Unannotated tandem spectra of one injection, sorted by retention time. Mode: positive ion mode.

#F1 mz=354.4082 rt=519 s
dominant, over 30% at m/z 354.4080.
intermediate, 10 to 30% at m/z 312.3259.
minor, up to 10% at m/z 313.3305,314.3362.

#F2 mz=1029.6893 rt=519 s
dominant, over 30% at m/z 629.3658,941.6019,942.6013,1029.6873.
intermediate, 10 to 30% at m/z 557.3447,571.3611,627.3886,739.4746,757.4822,781.4979.

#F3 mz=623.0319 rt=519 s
dominant, over 30% at m/z 312.3253,540.0051,623.0320.
intermediate, 10 to 30% at m/z 313.3293,393.9697,455.9859,475.9919,477.9886,558.0181,620.7051.

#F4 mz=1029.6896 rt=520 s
dominant, over 30% at m/z 629.3675,741.4602,813.4785,901.5655,941.6007,942.6027,1029.6865.
intermediate, 10 to 30% at m/z 368.2571,755.4731,814.4833.

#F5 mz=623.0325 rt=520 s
dominant, over 30% at m/z 477.9880,540.0066,623.0331.
intermediate, 10 to 30% at m/z 393.9695,413.9748,415.9714,455.9858,475.9926,558.0180,620.7058.

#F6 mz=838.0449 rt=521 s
dominant, over 30% at m/z 212.1669,269.1878,283.2010,368.2521,382.2696,383.2755,453.3077,467.3180.
intermediate, 10 to 30% at m/z 468.3278,765.4913.

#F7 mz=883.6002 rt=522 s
dominant, over 30% at m/z 368.2532,453.3058,751.4715.
intermediate, 10 to 30% at m/z 269.1862,270.2181,454.3095,567.3499,568.3793,666.4193,752.4754.

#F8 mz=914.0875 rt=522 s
dominant, over 30% at m/z 368.2534,453.3062,751.4722,914.0881.
intermediate, 10 to 30% at m/z 269.1877,439.2939,454.3079,568.3771,666.4179,752.4764.

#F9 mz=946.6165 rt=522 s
dominant, over 30% at m/z 368.2525,453.3080.
intermediate, 10 to 30% at m/z 269.1861,340.2613,369.2581,454.3097,567.3441,666.4162,751.4707,752.4791.

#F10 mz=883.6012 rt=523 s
dominant, over 30% at m/z 368.2531,453.3058,454.3100,568.3775.
intermediate, 10 to 30% at m/z 269.1856,270.2166,340.2590,369.2561,666.4207,751.4713.

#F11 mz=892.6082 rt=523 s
dominant, over 30% at m/z 368.2544,453.3052.
intermediate, 10 to 30% at m/z 269.1851,270.2176,340.2568,454.3084,567.3483,568.3802,666.4153,751.4743.

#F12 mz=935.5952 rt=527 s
dominant, over 30% at m/z 467.3207,935.5909.
intermediate, 10 to 30% at m/z 368.2524,382.2680,453.3080,468.3250,680.4351,751.4733,765.4894,766.4918.

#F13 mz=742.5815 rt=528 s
dominant, over 30% at m/z 236.1504,474.3763,486.3402,605.5482,640.4778,708.5781,724.5723,725.5771.
intermediate, 10 to 30% at m/z 475.3812,709.5816.

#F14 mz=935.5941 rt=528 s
dominant, over 30% at m/z 453.3055,467.3203,935.5965.
intermediate, 10 to 30% at m/z 283.2017,368.2519,382.2690,468.3230,666.4125,751.4726,765.4878.

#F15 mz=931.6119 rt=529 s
dominant, over 30% at m/z 382.2693,467.3204,680.4340,765.4873.
intermediate, 10 to 30% at m/z 169.1245,226.1812,283.2018,453.3093,468.3260,528.8414.

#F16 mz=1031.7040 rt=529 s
dominant, over 30% at m/z 943.6130,944.6240,1031.7063.
intermediate, 10 to 30% at m/z 333.2015,368.2507,453.3068,629.3594,701.4532,783.4986,871.5941.

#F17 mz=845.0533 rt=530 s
dominant, over 30% at m/z 269.1867,368.2538,453.3051.
intermediate, 10 to 30% at m/z 212.1655,340.2589,369.2565,454.3098,521.8338,567.3488,751.4708.

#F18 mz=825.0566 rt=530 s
dominant, over 30% at m/z 269.1855,270.2176,368.2530,453.3061,567.3480.
intermediate, 10 to 30% at m/z 286.2384,340.2588,454.3051,666.4165,751.4756.

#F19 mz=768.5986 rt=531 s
dominant, over 30% at m/z 236.1494,474.3778,475.3808,734.5919,750.5878,751.5950.
intermediate, 10 to 30% at m/z 456.3672,512.3565,680.5097,735.5955.

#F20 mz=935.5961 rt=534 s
dominant, over 30% at m/z 935.5961.
intermediate, 10 to 30% at m/z 453.3047,751.4727.
minor, up to 10% at m/z 368.2544,454.3079,567.3498,666.4181,667.4232,752.4748,904.6371.

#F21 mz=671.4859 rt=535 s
dominant, over 30% at m/z 543.3654,544.3699.
intermediate, 10 to 30% at m/z 207.0993,337.2731,431.2774,545.3657,583.3942,671.4910.
minor, up to 10% at m/z 542.3907,584.4022.

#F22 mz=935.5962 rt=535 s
dominant, over 30% at m/z 453.3052,935.5924.
intermediate, 10 to 30% at m/z 269.1859,368.2559,382.2696,467.3217,567.3463,666.4187,751.4723,752.4781.

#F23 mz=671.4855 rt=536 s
dominant, over 30% at m/z 543.3645,544.3694.
intermediate, 10 to 30% at m/z 207.1003.
minor, up to 10% at m/z 263.1244,335.1461,337.2744,431.2761,545.3737,583.3973,671.4803.

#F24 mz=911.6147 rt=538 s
dominant, over 30% at m/z 270.2187,382.2698,453.3085,467.3212,680.4294,765.4880.
intermediate, 10 to 30% at m/z 286.2394,368.2540,468.3280,581.3635.

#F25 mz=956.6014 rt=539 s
dominant, over 30% at m/z 355.1960,368.2522,440.2506,453.3067,956.5977.
intermediate, 10 to 30% at m/z 270.1466,666.4167,738.4158,751.4738,953.6713.

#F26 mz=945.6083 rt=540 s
dominant, over 30% at m/z 368.2534,453.3062,751.4701.
intermediate, 10 to 30% at m/z 269.1875,369.2584,454.3086,567.3505,666.4183,667.4260,752.4771.

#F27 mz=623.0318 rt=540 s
dominant, over 30% at m/z 477.9890,540.0061,558.0156,620.7070,623.0311.
intermediate, 10 to 30% at m/z 331.9539,393.9706,455.9872,475.9921,541.0113.

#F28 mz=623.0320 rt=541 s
dominant, over 30% at m/z 477.9886,540.0059,558.0178,620.7053,623.0327.
intermediate, 10 to 30% at m/z 393.9702,413.9743,415.9711,455.9852,475.9940.

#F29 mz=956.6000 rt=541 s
dominant, over 30% at m/z 270.1441,355.1967,440.2498,441.2522,453.3040,738.4113.
intermediate, 10 to 30% at m/z 127.1160,356.2001,653.3638,953.6783.

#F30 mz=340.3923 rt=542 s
dominant, over 30% at m/z 340.3929.
intermediate, 10 to 30% at m/z 338.3418.
minor, up to 10% at m/z 95.0929,96.0801,124.1197,151.1345,270.2797,282.3163,320.3281,321.3284.

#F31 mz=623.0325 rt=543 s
dominant, over 30% at m/z 477.9892,540.0068,558.0167,620.7057,623.0339.
intermediate, 10 to 30% at m/z 393.9690,413.9787,415.9708,455.9858,475.9921.

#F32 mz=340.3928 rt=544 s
dominant, over 30% at m/z 338.3413,340.3929.
minor, up to 10% at m/z 97.1087,100.0829,109.1067,110.1023,282.3129,300.2884,320.3272,321.3260.

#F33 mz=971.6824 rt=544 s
dominant, over 30% at m/z 270.1444,335.2228,355.1939,368.2574,440.2487,453.3054,629.3716,669.3930,883.5931,971.6761.

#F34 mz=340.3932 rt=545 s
dominant, over 30% at m/z 340.3931.
intermediate, 10 to 30% at m/z 338.3434.
minor, up to 10% at m/z 96.0885,97.0907,100.0804,110.0986,270.2757,296.3326,300.2889,320.3274.

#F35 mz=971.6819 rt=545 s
dominant, over 30% at m/z 199.1098,270.1449,355.1966,440.2515,453.3076,629.3764,755.4739,781.4846,883.5925,971.6876.

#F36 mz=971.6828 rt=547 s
dominant, over 30% at m/z 270.1443,355.1965,356.1987,440.2496,629.3625,653.3665,741.4562,843.5566,883.5922,971.6872.

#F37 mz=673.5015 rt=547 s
dominant, over 30% at m/z 211.0561,223.1330,418.2661,431.2749,543.3604,673.4957.
intermediate, 10 to 30% at m/z 207.1005,359.2577,544.3701,655.4977.

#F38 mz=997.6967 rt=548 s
dominant, over 30% at m/z 269.1869,335.2178,368.2532,453.3056,567.3514,597.3738,821.5151,909.6113,910.6168,997.7025.

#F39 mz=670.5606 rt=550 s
dominant, over 30% at m/z 543.3661,585.4105.
intermediate, 10 to 30% at m/z 223.1322,335.2125,339.2856,420.2810,433.2909,544.4146,586.4099,655.4876.

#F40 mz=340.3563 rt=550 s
dominant, over 30% at m/z 340.3558.
minor, up to 10% at m/z 228.2252,242.2527,270.2766,338.3407.

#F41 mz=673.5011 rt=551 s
dominant, over 30% at m/z 209.1184,211.0599,223.1312,335.2218,391.2460,433.2909,544.4103,585.4155,586.4062,673.4996.

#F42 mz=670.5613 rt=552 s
dominant, over 30% at m/z 207.0992,545.3833.
intermediate, 10 to 30% at m/z 261.2247,335.2641,339.2863,433.2872,544.4131,546.3875.
minor, up to 10% at m/z 263.1080,585.4216.

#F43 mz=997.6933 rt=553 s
dominant, over 30% at m/z 269.1874,270.2162,340.2579,368.2522,453.3059,454.3093,567.3484,629.3663,666.4174,741.4562.

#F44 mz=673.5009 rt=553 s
dominant, over 30% at m/z 545.3801,546.3824.
intermediate, 10 to 30% at m/z 207.0990,263.1246.
minor, up to 10% at m/z 317.2117,335.2217,339.2855,543.3572,547.3943,585.4166.

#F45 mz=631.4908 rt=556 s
dominant, over 30% at m/z 631.4901.
intermediate, 10 to 30% at m/z 319.2239,375.2473.
minor, up to 10% at m/z 301.2117,313.2702,317.2132,320.2237,339.3167,376.2472,629.4790.

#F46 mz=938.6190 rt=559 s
dominant, over 30% at m/z 368.2535,453.3076,751.4714.
intermediate, 10 to 30% at m/z 187.1319,212.1654,269.1870,340.2583,454.3126,567.3493,666.4226.

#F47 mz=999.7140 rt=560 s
dominant, over 30% at m/z 269.1862,270.2183,368.2538,453.3051,454.3144,567.3469,911.6276,912.6241.
intermediate, 10 to 30% at m/z 340.2605,999.7047.

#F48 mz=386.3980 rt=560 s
dominant, over 30% at m/z 282.3151,284.3306,300.3251.
intermediate, 10 to 30% at m/z 283.3178,285.3325,301.3280,368.3854.
minor, up to 10% at m/z 267.2635,338.3747,369.3860.

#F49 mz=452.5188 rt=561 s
dominant, over 30% at m/z 452.5174.
intermediate, 10 to 30% at m/z 300.3241.
minor, up to 10% at m/z 200.2357,256.2992,282.3137,283.3125,284.3276,301.3292,356.3838,366.4012.

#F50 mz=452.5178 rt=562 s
dominant, over 30% at m/z 452.5173.
intermediate, 10 to 30% at m/z 300.3247.
minor, up to 10% at m/z 132.0912,200.2348,201.2394,282.3175,284.3314,285.3353,301.3232,310.3279.

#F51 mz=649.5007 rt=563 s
dominant, over 30% at m/z 139.0385,198.0512,211.0595,223.1321,335.2542,407.2743.
intermediate, 10 to 30% at m/z 394.2648,507.3667,631.4919,649.5021.

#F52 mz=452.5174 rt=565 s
dominant, over 30% at m/z 452.5182.
intermediate, 10 to 30% at m/z 300.3257.
minor, up to 10% at m/z 127.1443,172.2086,200.2359,228.2751,282.3087,284.3314,356.3868,450.4985.

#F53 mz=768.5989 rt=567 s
dominant, over 30% at m/z 236.1499,474.3777,475.3824,640.4776,641.4810,734.5936,750.5870,751.5908.
intermediate, 10 to 30% at m/z 512.3571,735.5965.

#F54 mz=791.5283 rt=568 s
dominant, over 30% at m/z 791.5298.
intermediate, 10 to 30% at m/z 184.0767,511.2894,535.2936,575.3978.
minor, up to 10% at m/z 500.3903,536.2927,662.4641,760.6038,776.6038.

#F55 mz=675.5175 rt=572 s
dominant, over 30% at m/z 435.3066,587.4302,588.4323.
intermediate, 10 to 30% at m/z 211.0594,223.1292,247.1323,303.1568,335.2223,546.4261,675.5165.

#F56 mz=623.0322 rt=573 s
dominant, over 30% at m/z 540.0043,620.7057,623.0312.
intermediate, 10 to 30% at m/z 300.3269,393.9695,413.9728,455.9874,477.9859,541.0034,558.0131.

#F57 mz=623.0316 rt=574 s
dominant, over 30% at m/z 540.0047,620.7027,623.0302.
intermediate, 10 to 30% at m/z 289.9451,300.3266,393.9713,455.9858,475.9913,477.9876,558.0106.

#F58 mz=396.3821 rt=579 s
dominant, over 30% at m/z 310.3458.
intermediate, 10 to 30% at m/z 244.2577,311.3485,328.3559,354.3733.
minor, up to 10% at m/z 282.3211,336.3593,340.3508,355.3752,394.4392.

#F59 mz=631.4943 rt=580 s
dominant, over 30% at m/z 474.3127,530.3752,586.4366.
intermediate, 10 to 30% at m/z 418.2508,475.3155,531.3799,587.4445.
minor, up to 10% at m/z 362.1894,476.3178,532.3798.

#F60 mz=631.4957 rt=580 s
dominant, over 30% at m/z 474.3115,530.3737.
intermediate, 10 to 30% at m/z 418.2494,475.3146,531.3788,586.4381,587.4413.
minor, up to 10% at m/z 362.1894,419.2538,476.3162.

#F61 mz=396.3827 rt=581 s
dominant, over 30% at m/z 310.3460.
intermediate, 10 to 30% at m/z 244.2652,311.3448,328.3538,354.3740.
minor, up to 10% at m/z 336.3630,355.3869,378.3853,394.3983,396.3874.

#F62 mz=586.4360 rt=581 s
dominant, over 30% at m/z 418.2494,474.3120,530.3736.
intermediate, 10 to 30% at m/z 362.1852,419.2599,475.3177.
minor, up to 10% at m/z 306.1182,324.2123,476.3170,586.4424.

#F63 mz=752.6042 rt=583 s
dominant, over 30% at m/z 474.3764,734.5938,735.5973.
intermediate, 10 to 30% at m/z 236.1505,475.3828,496.3633,736.5987.
minor, up to 10% at m/z 456.3691,478.3516,497.3654.

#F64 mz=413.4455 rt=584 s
dominant, over 30% at m/z 368.3859,369.3914.
intermediate, 10 to 30% at m/z 394.4383,410.4677,411.4777.
minor, up to 10% at m/z 129.0974,242.2508,282.3142,283.3154,395.4411.

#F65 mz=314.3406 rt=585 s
dominant, over 30% at m/z 282.3139.
intermediate, 10 to 30% at m/z 226.2550,283.3203.
minor, up to 10% at m/z 184.2092,212.2424,244.2644,254.2904,268.3005,284.3301,314.3445.

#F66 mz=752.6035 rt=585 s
dominant, over 30% at m/z 474.3777,734.5925,735.5988.
intermediate, 10 to 30% at m/z 236.1496,475.3823,496.3622,736.6013.
minor, up to 10% at m/z 456.3684,478.3512,497.3651.

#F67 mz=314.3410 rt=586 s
dominant, over 30% at m/z 282.3140,283.3215.
intermediate, 10 to 30% at m/z 226.2553,254.2866.
minor, up to 10% at m/z 156.1782,184.2078,212.2380,244.2602,268.2983,282.2127.

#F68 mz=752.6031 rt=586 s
dominant, over 30% at m/z 474.3757,734.5924,735.5961.
intermediate, 10 to 30% at m/z 236.1498,475.3785,496.3607,736.5997.
minor, up to 10% at m/z 456.3686,478.3502,497.3635.

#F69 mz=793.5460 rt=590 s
dominant, over 30% at m/z 793.5458.
intermediate, 10 to 30% at m/z 511.2869,537.3046,538.3106.
minor, up to 10% at m/z 236.1475,500.3954,575.3928,576.3943,666.4953,760.6004.

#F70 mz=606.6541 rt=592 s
dominant, over 30% at m/z 606.6559.
intermediate, 10 to 30% at m/z 267.2685,296.3327,323.3283,352.3941,604.6647.
minor, up to 10% at m/z 177.0895,195.1006,324.3328,590.6620.

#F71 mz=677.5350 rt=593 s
dominant, over 30% at m/z 547.3948.
intermediate, 10 to 30% at m/z 263.1278,356.3875,548.3973.
minor, up to 10% at m/z 207.0991,335.1468,341.3148,357.3847,659.5250,677.5308.

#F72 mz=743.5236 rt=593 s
dominant, over 30% at m/z 431.2887,433.3030,655.4356,656.4402.
intermediate, 10 to 30% at m/z 247.1371,335.2184,377.3171,434.3080,617.4185,657.4498.

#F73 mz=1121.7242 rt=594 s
dominant, over 30% at m/z 368.2563,453.3064,751.4686,752.4686,1121.7286.
intermediate, 10 to 30% at m/z 454.3036,567.3430,666.4148,753.4658,921.5763.

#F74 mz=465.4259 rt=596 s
dominant, over 30% at m/z 465.4261.
intermediate, 10 to 30% at m/z 338.3795.
minor, up to 10% at m/z 159.1130,225.0765,272.2918,277.1707,340.3909,356.3883,368.3945,463.3106.

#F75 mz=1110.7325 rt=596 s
dominant, over 30% at m/z 368.2514,453.3069,666.4186,751.4706,752.4708.
intermediate, 10 to 30% at m/z 187.1329,269.1891,454.3106,567.3458,667.4192.

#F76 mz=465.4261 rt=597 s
dominant, over 30% at m/z 465.4271.
minor, up to 10% at m/z 212.2307,214.2520,239.2462,297.2444,338.3477,338.3810,340.3893,354.3823,356.3843.

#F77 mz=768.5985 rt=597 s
dominant, over 30% at m/z 236.1495,474.3774,475.3812,640.4789,641.4800,734.5965,750.5889,751.5917.
intermediate, 10 to 30% at m/z 376.3089,735.5953.

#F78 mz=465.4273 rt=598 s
dominant, over 30% at m/z 465.4258.
minor, up to 10% at m/z 95.0913,100.1229,214.2559,242.2875,249.2215,267.2800,338.3784,340.3919,356.3878.

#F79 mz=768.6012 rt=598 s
dominant, over 30% at m/z 236.1499,474.3782,475.3827,640.4778,641.4836,734.5914,750.5841.
intermediate, 10 to 30% at m/z 375.3056,376.3078,751.5925.

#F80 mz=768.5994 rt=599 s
dominant, over 30% at m/z 236.1496,474.3784,640.4775,641.4814,734.5904,750.5900.
intermediate, 10 to 30% at m/z 402.2473,475.3774,512.3556,751.5930.

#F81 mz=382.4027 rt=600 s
dominant, over 30% at m/z 382.4019.
minor, up to 10% at m/z 95.0894,116.1127,279.0761,312.3148,340.3934,342.4124,364.3885,380.3787,380.4226.

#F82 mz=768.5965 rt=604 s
dominant, over 30% at m/z 236.1495,474.3752,475.3766,640.4766,641.4769,734.5914,750.5940.
intermediate, 10 to 30% at m/z 512.3580,735.5905,751.5883.

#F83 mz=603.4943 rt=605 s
dominant, over 30% at m/z 603.4941.
intermediate, 10 to 30% at m/z 601.4800.
minor, up to 10% at m/z 179.1109,270.3061,284.3303,326.3704,335.2143,340.3960,435.2939,572.4312.

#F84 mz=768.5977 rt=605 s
dominant, over 30% at m/z 236.1483,474.3772,640.4768,641.4698,734.5920,750.5856.
intermediate, 10 to 30% at m/z 456.3632,475.3805,512.3544,751.5962.

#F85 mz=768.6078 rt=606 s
dominant, over 30% at m/z 236.1524,377.3187,378.3199,474.3777,640.4789,641.4817,734.5948,750.5883.
intermediate, 10 to 30% at m/z 173.0969,475.3840.

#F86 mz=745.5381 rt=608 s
dominant, over 30% at m/z 433.3062,434.3094.
intermediate, 10 to 30% at m/z 335.2192,492.3224,505.3278,657.4495,658.4519.
minor, up to 10% at m/z 493.3223,616.4476,745.5397.

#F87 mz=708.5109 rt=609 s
dominant, over 30% at m/z 495.2645,551.3278,552.3312,607.3908,608.3932,663.4534.
intermediate, 10 to 30% at m/z 439.2014,496.2691,664.4576.
minor, up to 10% at m/z 609.3959.

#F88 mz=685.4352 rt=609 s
dominant, over 30% at m/z 685.4356.

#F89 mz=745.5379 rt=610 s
dominant, over 30% at m/z 433.3065,616.4489.
intermediate, 10 to 30% at m/z 434.3062,492.3218,493.3241,505.3264,617.4440,745.5322.
minor, up to 10% at m/z 491.3090,657.4498.

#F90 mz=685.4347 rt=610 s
dominant, over 30% at m/z 685.4346.

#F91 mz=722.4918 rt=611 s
dominant, over 30% at m/z 495.2633,551.3264,607.3889,685.4348.
intermediate, 10 to 30% at m/z 439.1980,496.2654,552.3284,608.3946,663.4512.
minor, up to 10% at m/z 664.4536.

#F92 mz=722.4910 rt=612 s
dominant, over 30% at m/z 495.2634,551.3284,607.3889,685.4353.
intermediate, 10 to 30% at m/z 439.1995,496.2671,552.3312,608.3948,663.4563,664.4545.

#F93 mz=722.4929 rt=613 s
dominant, over 30% at m/z 495.2657,551.3277,607.3881,685.4333.
intermediate, 10 to 30% at m/z 496.2692,552.3270,608.3928,663.4529.
minor, up to 10% at m/z 664.4592,686.4373.

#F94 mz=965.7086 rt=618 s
dominant, over 30% at m/z 708.4989,725.4985,726.5095,837.5856.
intermediate, 10 to 30% at m/z 685.4630,707.4826,709.4939,749.4977,819.5732,838.5908.

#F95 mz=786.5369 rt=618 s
dominant, over 30% at m/z 124.0911,184.0746.
intermediate, 10 to 30% at m/z 123.0966,125.0953,495.2736,551.3271,607.3926,663.4373.
minor, up to 10% at m/z 552.3433,664.4567.

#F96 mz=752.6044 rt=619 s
dominant, over 30% at m/z 474.3776,734.5932,735.5968.
intermediate, 10 to 30% at m/z 236.1491,475.3769,496.3601,736.6003.
minor, up to 10% at m/z 377.3194,478.3440,750.5885.

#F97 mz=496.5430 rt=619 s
dominant, over 30% at m/z 300.3253.
intermediate, 10 to 30% at m/z 282.3167,301.3281.
minor, up to 10% at m/z 283.3144,284.3312,285.3299,296.3294,356.3930,368.3498,494.5570.

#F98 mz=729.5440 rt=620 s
dominant, over 30% at m/z 433.3062,685.4341,686.4407,729.5438.
intermediate, 10 to 30% at m/z 434.3094,687.4488.
minor, up to 10% at m/z 319.2227,435.3180,688.4429,711.5292.

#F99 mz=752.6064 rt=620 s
dominant, over 30% at m/z 474.3767,734.5921,735.6005.
intermediate, 10 to 30% at m/z 236.1489,377.3214,496.3617,736.5976,750.5859.
minor, up to 10% at m/z 456.3670,475.3824.

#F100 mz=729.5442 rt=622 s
dominant, over 30% at m/z 433.3071,434.3092,685.4355,686.4370,729.5408.
intermediate, 10 to 30% at m/z 319.2222,687.4350.
minor, up to 10% at m/z 435.3148,711.5395,727.5298.

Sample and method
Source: Trachymyrmex septentrionalis fungus garden with Trichoderma
MS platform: impact
Study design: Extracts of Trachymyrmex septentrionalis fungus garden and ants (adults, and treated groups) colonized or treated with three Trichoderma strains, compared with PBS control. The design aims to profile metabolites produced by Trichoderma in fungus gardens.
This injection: material: fungus garden; treatment: Trichoderma sp. JKS1879; extract: dichloromethane-methanol 2:1
Data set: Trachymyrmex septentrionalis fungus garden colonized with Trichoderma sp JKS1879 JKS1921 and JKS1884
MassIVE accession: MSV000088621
